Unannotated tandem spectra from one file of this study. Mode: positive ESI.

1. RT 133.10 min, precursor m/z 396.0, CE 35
# Vs (above 50% of base peak)
277.9, 321.9, 340.0
# S (15-50%)
339.3, 354.3
# M (4-15%)
148.8, 372.7, 377.2, 378.2, 396.2

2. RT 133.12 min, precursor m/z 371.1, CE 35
# Vs (above 50% of base peak)
355.1
# M (4-15%)
370.8
# W (below 4%)
129.0, 147.0, 240.7, 259.1, 311.2, 330.0, 347.8, 353.0

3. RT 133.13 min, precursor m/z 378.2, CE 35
# Vs (above 50% of base peak)
322.1, 334.0
# S (15-50%)
265.9, 289.9, 317.7, 320.0, 335.1, 350.0, 354.8, 359.8

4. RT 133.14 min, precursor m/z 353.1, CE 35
# Vs (above 50% of base peak)
282.1, 329.9
# S (15-50%)
277.0, 283.2, 310.8, 312.0, 329.1, 334.9, 347.7
# M (4-15%)
308.5

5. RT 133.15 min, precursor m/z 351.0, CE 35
# Vs (above 50% of base peak)
327.7, 332.8
# S (15-50%)
272.9, 275.0, 292.4, 307.1, 308.8, 309.8, 322.9, 351.0

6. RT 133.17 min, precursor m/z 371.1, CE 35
# Vs (above 50% of base peak)
355.0
# M (4-15%)
370.9
# W (below 4%)
128.8, 146.8, 240.9, 258.9, 311.1, 330.1, 347.8, 353.0

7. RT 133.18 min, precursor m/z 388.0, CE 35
# Vs (above 50% of base peak)
316.1, 317.3, 328.0, 346.0, 364.7, 370.1, 388.0
# S (15-50%)
343.9, 347.2, 371.3

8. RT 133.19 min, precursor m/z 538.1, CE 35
# Vs (above 50% of base peak)
519.9
# S (15-50%)
281.0, 282.0, 283.1, 298.7, 299.8, 300.8, 521.0
# M (4-15%)
416.1, 417.1

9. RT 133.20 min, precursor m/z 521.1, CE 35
# Vs (above 50% of base peak)
298.7, 299.8, 503.9, 505.0
# S (15-50%)
281.1, 282.1, 283.0, 300.7
# M (4-15%)
298.1, 502.6

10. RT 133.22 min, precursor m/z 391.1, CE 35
# Vs (above 50% of base peak)
148.9
# S (15-50%)
167.0, 278.9
# M (4-15%)
262.0, 319.1, 331.0, 350.0, 367.5, 372.8, 390.9

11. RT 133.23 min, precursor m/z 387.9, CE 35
# Vs (above 50% of base peak)
259.0, 268.7, 272.0, 316.1, 328.1, 345.9, 364.7, 369.4, 370.1, 388.0

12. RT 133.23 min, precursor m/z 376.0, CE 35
# Vs (above 50% of base peak)
304.0, 332.0, 333.8, 352.7, 358.1, 375.8
# S (15-50%)
247.9, 302.0, 316.0, 347.8
